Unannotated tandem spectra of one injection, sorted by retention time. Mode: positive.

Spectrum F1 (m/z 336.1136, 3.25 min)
79.020: 17 | 95.050: 8 | 101.950: 54 | 103.056: 9 | 119.962: 64 | 131.051: 18 | 134.976: 16 | 137.972: 35 | 152.997: 10 | 153.059: 11 | 154.987: 8 | 155.977: 17 | 159.116: 10 | 168.964: 8 | 179.964: 41 | 195.036: 10 | 197.973: 61 | 198.915: 8 | 209.052: 19 | 215.956: 10 | 215.985: 100 | 225.043: 20 | 239.006: 11 | 251.022: 17 | 269.030: 10 | 287.051: 8 | 305.095: 13 | 329.038: 13

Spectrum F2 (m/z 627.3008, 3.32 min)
79.053: 7 | 105.070: 18 | 109.101: 6 | 121.065: 8 | 131.049: 36 | 149.060: 6 | 168.069: 7 | 169.076: 69 | 170.081: 12 | 182.083: 88 | 183.086: 11 | 223.088: 10 | 225.104: 12 | 237.073: 5 | 237.103: 17 | 251.118: 7 | 267.112: 22 | 295.149: 8 | 305.176: 7 | 307.129: 5 | 333.160: 100 | 334.161: 24 | 335.169: 8 | 349.151: 12 | 350.168: 7 | 401.224: 22 | 433.252: 48 | 434.251: 16

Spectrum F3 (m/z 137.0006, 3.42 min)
71.010: 2 | 73.947: 3 | 74.973: 3 | 76.998: 12 | 77.987: 22 | 78.098: 2 | 78.986: 2 | 86.003: 31 | 86.954: 2 | 86.992: 68 | 87.091: 8 | 87.992: 10 | 91.985: 2 | 93.072: 3 | 95.008: 87 | 95.998: 100 | 96.886: 2 | 97.002: 10 | 99.004: 6 | 104.015: 26 | 107.015: 2 | 107.991: 4 | 116.006: 14 | 118.943: 2 | 120.961: 4 | 125.012: 8 | 126.000: 3 | 132.943: 2

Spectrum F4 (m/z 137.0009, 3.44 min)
76.998: 4 | 77.010: 4 | 77.986: 27 | 78.011: 3 | 79.022: 4 | 84.002: 3 | 85.983: 7 | 86.002: 49 | 86.992: 86 | 87.926: 9 | 87.989: 11 | 93.089: 3 | 95.008: 100 | 95.999: 69 | 97.000: 4 | 99.007: 4 | 102.952: 4 | 104.014: 84 | 105.013: 6 | 107.003: 4 | 108.009: 2 | 109.988: 2 | 116.004: 15 | 116.151: 3 | 116.995: 5 | 119.918: 3 | 125.011: 3

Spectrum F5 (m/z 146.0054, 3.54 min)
70.957: 40 | 71.925: 29 | 72.936: 26 | 86.004: 40 | 87.926: 13 | 88.965: 29 | 90.921: 12 | 90.948: 69 | 95.008: 90 | 95.999: 100 | 97.007: 34 | 102.954: 18 | 107.990: 13 | 108.958: 39 | 116.005: 29 | 116.905: 17 | 117.975: 18 | 118.906: 16 | 118.934: 17 | 124.933: 8 | 126.981: 19 | 134.919: 28

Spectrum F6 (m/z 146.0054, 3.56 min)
70.955: 24 | 72.931: 34 | 86.001: 45 | 86.990: 7 | 87.999: 20 | 88.911: 12 | 95.011: 100 | 96.854: 6 | 99.863: 14 | 100.925: 19 | 100.943: 31 | 104.013: 39 | 105.002: 37 | 107.909: 32 | 108.926: 26 | 114.915: 11 | 116.004: 20 | 118.944: 18 | 118.970: 28 | 125.013: 21 | 130.082: 11 | 134.919: 60 | 138.951: 20 | 138.978: 17

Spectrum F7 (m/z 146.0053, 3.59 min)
70.941: 19 | 71.928: 20 | 73.936: 16 | 76.994: 21 | 77.972: 19 | 77.985: 24 | 86.003: 21 | 86.058: 20 | 86.993: 33 | 87.997: 19 | 90.945: 19 | 95.008: 100 | 95.085: 21 | 96.002: 29 | 96.038: 17 | 104.014: 21 | 108.960: 18 | 115.051: 16 | 116.005: 94 | 116.911: 24 | 124.992: 19 | 128.066: 18 | 128.965: 12 | 129.067: 26 | 134.917: 70 | 136.885: 18 | 136.913: 16 | 136.942: 26

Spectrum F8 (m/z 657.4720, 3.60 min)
70.063: 5 | 77.058: 6 | 96.087: 4 | 99.084: 4 | 101.095: 7 | 105.035: 4 | 113.052: 4 | 115.074: 4 | 117.090: 91 | 137.092: 5 | 159.116: 4 | 175.134: 100 | 186.090: 4 | 191.135: 4 | 233.031: 5 | 233.174: 49 | 234.182: 5 | 268.138: 6 | 291.214: 14 | 309.222: 5 | 329.878: 4 | 341.215: 8 | 349.221: 4 | 349.258: 16 | 367.273: 7 | 408.209: 6 | 461.204: 4 | 586.226: 4

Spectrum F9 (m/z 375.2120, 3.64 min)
135.081: 3 | 146.107: 2 | 147.119: 2 | 149.999: 2 | 159.046: 2 | 189.051: 3 | 201.145: 2 | 221.110: 2 | 237.024: 2 | 242.920: 2 | 245.079: 4 | 250.996: 2 | 253.957: 2 | 256.210: 3 | 259.007: 2 | 261.085: 2 | 265.205: 2 | 299.057: 2 | 313.213: 27 | 314.224: 5 | 315.147: 2 | 331.105: 2 | 331.179: 5 | 331.227: 27 | 332.229: 3 | 357.204: 6 | 371.904: 2 | 375.216: 100

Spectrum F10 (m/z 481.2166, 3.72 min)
91.055: 2 | 111.085: 1 | 123.081: 1 | 129.054: 1 | 139.076: 1 | 175.077: 1 | 186.053: 1 | 202.097: 1 | 216.044: 1 | 217.049: 4 | 219.097: 1 | 226.058: 1 | 281.179: 1 | 287.162: 14 | 288.167: 1 | 305.175: 4 | 325.102: 1 | 327.140: 1 | 353.035: 1 | 391.258: 1 | 399.140: 1 | 403.168: 1 | 406.181: 1 | 413.169: 1 | 437.234: 2 | 463.238: 1 | 479.475: 1 | 481.222: 100

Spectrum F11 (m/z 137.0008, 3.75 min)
77.984: 12 | 78.015: 7 | 81.022: 4 | 86.005: 22 | 86.993: 100 | 87.996: 14 | 95.008: 83 | 95.999: 71 | 102.952: 7 | 104.013: 25 | 104.949: 4 | 108.010: 8 | 108.994: 5 | 116.006: 16 | 123.844: 4 | 125.009: 4

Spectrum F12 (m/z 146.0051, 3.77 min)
69.984: 32 | 71.927: 16 | 86.005: 44 | 86.992: 61 | 90.908: 10 | 90.947: 17 | 95.007: 100 | 95.049: 22 | 95.998: 47 | 96.097: 18 | 104.012: 49 | 116.007: 38 | 116.911: 16 | 118.072: 14 | 118.919: 13 | 120.940: 10 | 131.072: 14 | 134.921: 18 | 136.956: 14

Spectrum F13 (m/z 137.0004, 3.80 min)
74.007: 9 | 76.998: 7 | 77.985: 28 | 85.972: 4 | 86.003: 13 | 86.994: 28 | 87.930: 5 | 87.995: 13 | 88.935: 4 | 89.020: 4 | 90.001: 5 | 94.887: 3 | 95.009: 100 | 95.998: 75 | 97.001: 8 | 101.997: 6 | 102.949: 8 | 104.014: 48 | 105.011: 9 | 107.000: 4 | 108.147: 2 | 109.989: 4 | 116.004: 15 | 120.040: 3

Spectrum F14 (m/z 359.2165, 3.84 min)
81.876: 1 | 105.032: 2 | 105.067: 1 | 125.017: 1 | 147.036: 1 | 150.977: 1 | 153.053: 1 | 163.076: 1 | 170.955: 1 | 175.851: 1 | 181.049: 1 | 199.026: 1 | 201.080: 1 | 204.144: 1 | 246.996: 1 | 251.205: 1 | 269.035: 1 | 282.075: 1 | 290.183: 1 | 301.101: 1 | 315.231: 3 | 341.210: 14 | 342.216: 1 | 348.876: 1 | 359.219: 100

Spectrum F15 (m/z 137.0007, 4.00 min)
76.990: 20 | 77.986: 19 | 78.989: 7 | 86.000: 42 | 86.992: 17 | 87.926: 7 | 87.999: 10 | 95.008: 36 | 95.997: 100 | 97.029: 8 | 99.001: 7 | 101.976: 11 | 105.019: 12 | 116.004: 34 | 120.964: 6

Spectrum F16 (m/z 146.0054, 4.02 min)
71.930: 29 | 71.959: 18 | 95.008: 100 | 95.997: 73 | 104.014: 22 | 116.004: 86 | 117.974: 20 | 122.996: 30 | 124.978: 13 | 134.916: 18 | 138.936: 25

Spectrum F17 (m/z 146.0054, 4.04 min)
77.986: 10 | 85.999: 29 | 86.990: 28 | 95.007: 100 | 96.000: 28 | 96.997: 19 | 103.051: 5 | 104.014: 26 | 108.957: 7 | 125.010: 5 | 126.971: 6 | 129.074: 6 | 136.916: 7

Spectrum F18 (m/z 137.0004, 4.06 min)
74.937: 8 | 77.987: 31 | 80.074: 7 | 86.003: 21 | 86.992: 100 | 87.997: 11 | 95.008: 68 | 95.998: 84 | 96.035: 6 | 104.012: 29 | 108.008: 15 | 116.002: 16

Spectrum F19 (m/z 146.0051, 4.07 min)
70.959: 8 | 70.980: 8 | 76.997: 9 | 77.986: 25 | 86.002: 8 | 86.992: 34 | 87.081: 12 | 87.914: 7 | 88.042: 5 | 88.915: 8 | 90.948: 29 | 95.009: 100 | 95.981: 12 | 95.998: 42 | 103.997: 9 | 104.014: 32 | 105.989: 11 | 108.965: 11 | 109.028: 5 | 116.004: 17 | 120.003: 24 | 125.010: 9 | 134.919: 12 | 136.918: 5

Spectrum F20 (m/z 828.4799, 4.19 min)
95.086: 16 | 103.054: 14 | 105.071: 12 | 107.087: 13 | 119.085: 38 | 121.064: 23 | 131.049: 100 | 131.085: 30 | 145.102: 20 | 147.079: 12 | 149.061: 19 | 149.097: 27 | 159.082: 18 | 159.117: 19 | 177.056: 34 | 197.133: 24 | 215.143: 85 | 216.146: 13 | 247.169: 21 | 306.244: 37 | 334.239: 63 | 335.243: 18 | 352.249: 75 | 353.253: 14 | 441.235: 15 | 584.396: 97 | 585.402: 23 | 810.489: 13

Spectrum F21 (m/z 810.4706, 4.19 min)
103.054: 18 | 105.068: 17 | 119.082: 27 | 121.064: 25 | 131.049: 53 | 131.085: 17 | 145.104: 13 | 147.079: 23 | 149.094: 16 | 159.044: 9 | 159.083: 20 | 173.130: 8 | 177.054: 22 | 197.131: 10 | 215.142: 100 | 247.171: 11 | 278.254: 10 | 287.222: 10 | 306.247: 21 | 334.239: 38 | 335.243: 18 | 352.246: 39 | 353.256: 10 | 409.201: 12 | 416.250: 12 | 417.252: 9 | 584.399: 89 | 585.399: 34

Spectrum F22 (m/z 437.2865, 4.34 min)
105.075: 16 | 123.115: 12 | 133.104: 23 | 143.079: 13 | 145.105: 14 | 159.118: 15 | 161.131: 18 | 173.135: 13 | 175.150: 21 | 183.115: 18 | 185.134: 20 | 189.130: 24 | 189.163: 19 | 197.131: 13 | 203.109: 13 | 205.162: 16 | 213.158: 15 | 221.156: 21 | 229.198: 13 | 239.180: 14 | 243.143: 24 | 257.192: 81 | 271.204: 28 | 275.201: 47 | 281.188: 12 | 299.200: 100 | 305.215: 12 | 317.212: 98

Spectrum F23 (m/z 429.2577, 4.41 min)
79.021: 2 | 93.071: 1 | 95.083: 3 | 116.970: 2 | 118.951: 3 | 119.087: 2 | 133.099: 1 | 146.101: 2 | 147.116: 1 | 149.094: 1 | 153.050: 4 | 183.115: 2 | 214.956: 1 | 233.136: 1 | 238.874: 1 | 289.145: 1 | 303.823: 3 | 336.407: 3 | 341.206: 17 | 342.209: 4 | 352.897: 1 | 367.270: 2 | 370.233: 1 | 385.268: 1 | 386.790: 2 | 392.225: 1 | 411.251: 3 | 429.262: 100

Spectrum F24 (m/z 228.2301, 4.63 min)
96.081: 7 | 104.938: 5 | 109.095: 9 | 118.967: 5 | 119.975: 7 | 154.061: 15 | 159.081: 7 | 168.171: 6 | 184.131: 9 | 195.965: 9 | 210.219: 11 | 211.117: 7 | 228.232: 100

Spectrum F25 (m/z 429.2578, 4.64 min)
81.070: 1 | 95.049: 1 | 95.084: 1 | 107.085: 1 | 119.086: 1 | 121.102: 1 | 127.077: 1 | 131.085: 1 | 133.101: 1 | 145.100: 3 | 146.102: 1 | 147.117: 1 | 149.094: 1 | 157.097: 1 | 159.118: 2 | 161.132: 1 | 171.117: 1 | 172.124: 1 | 173.131: 1 | 187.149: 1 | 199.148: 1 | 201.164: 4 | 202.164: 1 | 241.195: 1 | 355.225: 55 | 356.228: 9 | 357.230: 1 | 429.262: 100

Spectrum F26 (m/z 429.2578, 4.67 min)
81.068: 2 | 93.008: 1 | 95.084: 3 | 117.069: 2 | 127.072: 2 | 131.085: 1 | 133.099: 3 | 135.078: 1 | 145.096: 4 | 147.118: 2 | 149.085: 2 | 149.128: 1 | 157.003: 1 | 157.101: 1 | 159.116: 3 | 169.112: 2 | 171.121: 4 | 173.131: 2 | 177.125: 1 | 177.164: 1 | 186.137: 1 | 201.163: 5 | 202.162: 1 | 215.198: 2 | 242.204: 2 | 355.225: 51 | 356.226: 12 | 429.261: 100

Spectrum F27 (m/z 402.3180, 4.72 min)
71.084: 25 | 73.031: 64 | 74.027: 10 | 76.998: 17 | 100.040: 100 | 101.039: 21 | 109.103: 10 | 145.070: 13 | 148.076: 37 | 152.948: 14 | 160.057: 32 | 166.968: 22 | 178.072: 86 | 190.158: 11 | 194.986: 25 | 201.051: 7 | 230.184: 49 | 244.004: 6 | 261.195: 11 | 272.180: 16 | 290.198: 65 | 291.207: 17 | 310.112: 8 | 323.284: 11 | 358.133: 12 | 372.178: 15 | 386.216: 12 | 402.321: 45

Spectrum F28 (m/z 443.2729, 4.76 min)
95.049: 2 | 109.064: 3 | 141.052: 1 | 148.071: 1 | 153.047: 1 | 153.123: 2 | 182.052: 4 | 198.041: 2 | 199.117: 3 | 207.934: 2 | 228.136: 1 | 254.947: 1 | 300.070: 1 | 334.962: 1 | 341.210: 1 | 341.258: 1 | 355.217: 5 | 356.220: 2 | 358.231: 3 | 373.244: 1 | 376.087: 1 | 376.967: 2 | 386.080: 1 | 398.176: 2 | 419.166: 3 | 440.954: 2 | 441.706: 1 | 443.277: 100

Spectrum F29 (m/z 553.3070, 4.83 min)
79.020: 9 | 91.054: 2 | 104.109: 2 | 147.111: 2 | 153.072: 2 | 175.013: 4 | 217.120: 2 | 223.063: 4 | 225.042: 7 | 251.046: 76 | 252.053: 13 | 283.026: 4 | 285.007: 2 | 306.966: 2 | 307.111: 76 | 308.115: 17 | 311.302: 2 | 343.244: 2 | 355.228: 7 | 363.172: 100 | 364.172: 13 | 365.983: 2 | 419.236: 64 | 420.239: 18 | 432.184: 2 | 475.298: 35 | 476.293: 6 | 512.378: 2

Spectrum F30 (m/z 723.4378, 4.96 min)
139.037: 66 | 145.024: 8 | 150.029: 14 | 191.068: 15 | 192.072: 8 | 233.078: 15 | 234.082: 11 | 235.096: 13 | 249.071: 9 | 256.147: 9 | 258.164: 16 | 264.095: 70 | 265.102: 11 | 297.186: 8 | 341.197: 11 | 355.184: 11 | 357.203: 26 | 359.219: 46 | 360.227: 6 | 370.215: 20 | 371.219: 59 | 372.221: 12 | 387.216: 58 | 388.223: 100 | 389.188: 7 | 389.232: 59 | 390.235: 8 | 405.231: 10

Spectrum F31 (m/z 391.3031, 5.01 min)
75.026: 2 | 79.020: 12 | 85.047: 1 | 89.043: 1 | 95.016: 1 | 97.030: 1 | 97.049: 2 | 103.062: 2 | 105.032: 2 | 107.050: 1 | 111.061: 2 | 113.024: 1 | 116.940: 1 | 129.059: 1 | 129.074: 1 | 135.083: 1 | 139.078: 1 | 149.024: 1 | 159.942: 2 | 167.035: 1 | 195.121: 1 | 229.194: 1 | 229.930: 1 | 305.163: 1 | 309.190: 1 | 339.263: 1 | 362.710: 1 | 391.307: 100

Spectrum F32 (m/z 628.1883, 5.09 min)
73.046: 13 | 91.057: 19 | 109.067: 9 | 167.057: 21 | 209.011: 9 | 223.063: 62 | 225.043: 100 | 226.045: 17 | 267.002: 13 | 281.053: 13 | 283.031: 13 | 285.008: 57 | 286.009: 18 | 297.082: 12 | 299.063: 67 | 300.064: 21 | 301.062: 10 | 303.027: 17 | 341.018: 9 | 355.071: 94 | 356.060: 10 | 357.058: 11 | 359.032: 23 | 371.103: 45 | 372.106: 26 | 429.091: 14 | 445.109: 7 | 445.134: 9

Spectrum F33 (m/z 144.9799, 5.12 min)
115.690: 4 | 121.967: 100 | 127.055: 11 | 131.965: 14

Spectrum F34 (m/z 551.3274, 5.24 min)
79.021: 7 | 91.052: 4 | 147.124: 11 | 162.051: 3 | 249.069: 62 | 250.072: 12 | 251.052: 5 | 305.130: 53 | 306.139: 6 | 311.127: 4 | 347.044: 3 | 361.195: 100 | 362.197: 15 | 369.245: 2 | 370.352: 4 | 372.393: 5 | 398.353: 2 | 414.980: 3 | 417.218: 11 | 417.258: 65 | 418.263: 18 | 435.245: 3 | 458.300: 3 | 461.362: 2 | 471.971: 3 | 473.320: 74 | 474.322: 29 | 474.575: 3

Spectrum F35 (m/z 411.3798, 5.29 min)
77.006: 11 | 81.069: 15 | 95.085: 12 | 107.968: 4 | 109.102: 100 | 120.979: 7 | 130.058: 6 | 139.092: 9 | 142.122: 7 | 144.066: 5 | 146.105: 9 | 156.101: 4 | 159.955: 6 | 160.109: 10 | 185.008: 7 | 190.017: 6 | 222.859: 3 | 243.128: 7 | 272.813: 6 | 297.164: 6 | 319.069: 5 | 363.289: 7 | 370.022: 3 | 371.165: 8 | 396.177: 5

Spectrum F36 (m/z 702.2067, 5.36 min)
73.046: 24 | 91.056: 27 | 149.046: 8 | 167.056: 25 | 223.063: 49 | 224.066: 8 | 225.043: 63 | 226.043: 13 | 266.999: 9 | 281.051: 14 | 283.032: 9 | 285.010: 56 | 286.007: 8 | 297.082: 24 | 299.062: 100 | 300.063: 19 | 301.061: 6 | 355.071: 94 | 356.071: 28 | 357.069: 9 | 359.030: 42 | 360.031: 6 | 371.102: 69 | 372.104: 21 | 373.079: 8 | 429.089: 36 | 430.093: 8 | 445.120: 22

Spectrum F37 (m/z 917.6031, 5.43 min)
107.048: 17 | 108.053: 9 | 149.062: 22 | 163.111: 100 | 164.116: 21 | 200.793: 9 | 205.122: 23 | 219.170: 35 | 259.168: 15 | 305.186: 7 | 321.929: 9 | 415.178: 65 | 416.180: 25 | 471.233: 56 | 472.236: 12 | 527.308: 93 | 527.371: 7 | 528.285: 11 | 528.317: 17 | 581.207: 20 | 581.238: 27 | 582.248: 10 | 637.306: 13 | 638.304: 8 | 675.354: 13 | 693.367: 7 | 694.375: 9 | 787.485: 11

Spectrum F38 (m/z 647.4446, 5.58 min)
98.095: 2 | 99.103: 1 | 143.087: 1 | 145.083: 1 | 147.079: 1 | 161.100: 2 | 166.085: 1 | 171.081: 2 | 189.092: 2 | 266.276: 1 | 282.318: 16 | 283.327: 2 | 298.311: 14 | 299.314: 4 | 322.309: 4 | 368.314: 1 | 370.337: 1 | 405.189: 1 | 423.194: 3 | 423.248: 1 | 434.935: 1 | 476.922: 1 | 517.327: 1 | 531.424: 1 | 535.326: 14 | 536.335: 3 | 558.420: 2 | 647.452: 100

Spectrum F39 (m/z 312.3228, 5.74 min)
98.096: 8 | 158.994: 12 | 184.886: 10 | 189.018: 5 | 202.035: 4 | 208.934: 5 | 249.122: 11 | 294.332: 6 | 312.325: 100

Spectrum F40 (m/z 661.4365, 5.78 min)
137.045: 3 | 153.051: 3 | 201.161: 8 | 325.213: 9 | 341.207: 44 | 342.213: 10 | 343.225: 100 | 344.228: 18 | 345.237: 3 | 558.731: 3 | 600.491: 3 | 617.454: 10 | 618.462: 4

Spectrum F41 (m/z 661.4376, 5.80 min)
73.031: 1 | 123.084: 1 | 137.046: 2 | 186.147: 1 | 191.188: 1 | 201.168: 2 | 298.226: 1 | 299.237: 1 | 318.913: 1 | 325.214: 2 | 340.134: 1 | 341.168: 1 | 341.208: 16 | 342.220: 1 | 343.226: 21 | 344.229: 7 | 349.949: 1 | 357.088: 1 | 360.024: 1 | 423.090: 1 | 496.895: 1 | 540.846: 1 | 553.099: 1 | 600.448: 1 | 617.420: 1 | 617.461: 2 | 619.505: 1 | 661.446: 100

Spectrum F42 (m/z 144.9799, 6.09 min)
98.939: 4 | 108.935: 12 | 121.933: 8 | 121.967: 100 | 131.967: 6 | 139.978: 10

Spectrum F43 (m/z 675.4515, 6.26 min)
235.055: 1 | 325.221: 1 | 343.220: 1 | 355.225: 8 | 356.223: 2 | 373.236: 1 | 415.248: 21 | 416.243: 3 | 417.253: 1 | 428.312: 1 | 561.798: 1 | 600.945: 1 | 604.479: 1 | 675.459: 100

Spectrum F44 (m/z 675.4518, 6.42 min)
201.162: 2 | 325.221: 3 | 343.225: 30 | 344.226: 3 | 355.225: 100 | 356.230: 21

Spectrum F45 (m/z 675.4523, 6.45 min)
89.062: 4 | 90.973: 4 | 117.050: 6 | 118.970: 3 | 134.999: 4 | 140.047: 4 | 187.117: 5 | 256.821: 4 | 318.896: 4 | 320.863: 4 | 325.190: 5 | 325.216: 14 | 326.024: 3 | 340.874: 4 | 343.227: 56 | 344.227: 8 | 349.233: 3 | 355.225: 100 | 356.228: 21 | 358.262: 4 | 406.055: 3 | 439.003: 3 | 439.864: 5 | 461.751: 3 | 462.217: 6 | 469.069: 4 | 537.903: 4 | 626.171: 4

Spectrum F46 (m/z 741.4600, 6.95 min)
129.987: 5 | 205.046: 5 | 251.048: 5 | 307.113: 6 | 327.072: 24 | 363.172: 7 | 369.195: 8 | 383.115: 16 | 383.142: 37 | 384.136: 7 | 390.810: 5 | 416.313: 5 | 439.204: 66 | 440.208: 24 | 442.079: 5 | 486.196: 5 | 495.198: 10 | 495.267: 100 | 496.279: 20 | 551.331: 37 | 552.324: 5 | 607.393: 58 | 608.396: 26 | 609.388: 5 | 663.457: 93 | 664.457: 36 | 665.461: 6 | 741.452: 8

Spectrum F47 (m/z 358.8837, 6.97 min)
91.056: 9 | 103.975: 8 | 114.952: 7 | 122.942: 26 | 152.952: 36 | 153.959: 56 | 155.940: 11 | 156.954: 8 | 170.966: 53 | 174.988: 8 | 180.108: 10 | 185.953: 17 | 198.939: 10 | 205.877: 12 | 222.884: 13 | 224.885: 17 | 237.854: 10 | 240.898: 7 | 241.902: 9 | 254.891: 13 | 268.873: 8 | 270.890: 16 | 272.902: 12 | 280.875: 26 | 288.899: 33 | 298.851: 10 | 298.882: 100 | 299.883: 24

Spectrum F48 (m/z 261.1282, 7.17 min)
79.019: 3 | 94.941: 3 | 107.970: 4 | 115.962: 3 | 123.057: 3 | 124.937: 2 | 131.083: 2 | 133.967: 3 | 139.918: 3 | 149.057: 6 | 153.954: 3 | 154.947: 22 | 156.959: 8 | 161.097: 3 | 170.998: 13 | 171.997: 3 | 172.960: 7 | 182.923: 5 | 189.094: 3 | 194.011: 5 | 200.951: 5 | 202.953: 2 | 210.886: 2 | 212.974: 3 | 234.923: 4 | 237.997: 3 | 256.888: 4 | 261.130: 100

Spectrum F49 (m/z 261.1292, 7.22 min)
79.018: 5 | 105.068: 4 | 115.053: 10 | 115.964: 4 | 116.967: 6 | 124.933: 13 | 135.938: 4 | 142.951: 5 | 154.947: 8 | 166.981: 4 | 168.939: 4 | 170.992: 15 | 172.956: 10 | 178.982: 3 | 180.990: 10 | 188.992: 5 | 189.010: 6 | 189.091: 6 | 190.078: 4 | 191.994: 4 | 194.006: 8 | 200.931: 3 | 210.870: 4 | 215.891: 4 | 228.897: 9 | 230.875: 6 | 256.889: 11 | 261.129: 100

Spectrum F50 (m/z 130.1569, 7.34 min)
98.961: 42 | 116.973: 100

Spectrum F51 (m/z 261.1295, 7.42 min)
79.055: 4 | 92.938: 3 | 104.913: 5 | 106.038: 4 | 116.978: 3 | 118.938: 5 | 123.044: 7 | 128.065: 5 | 134.105: 5 | 147.078: 4 | 152.986: 6 | 154.950: 21 | 157.962: 4 | 164.944: 5 | 170.997: 9 | 172.958: 7 | 176.002: 4 | 180.980: 12 | 188.035: 5 | 189.093: 4 | 200.006: 3 | 200.903: 4 | 202.868: 4 | 203.072: 3 | 203.888: 4 | 204.109: 3 | 238.881: 4 | 261.133: 100

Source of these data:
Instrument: Maxis II HD Bruker q-TOF
Preparation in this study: Pooled natural product standards from 96-well plates; single LC method for both polarities; Maxis II HD Bruker q-TOF, positive ESI, data-dependent MS/MS.
This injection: run type: standard
Dataset: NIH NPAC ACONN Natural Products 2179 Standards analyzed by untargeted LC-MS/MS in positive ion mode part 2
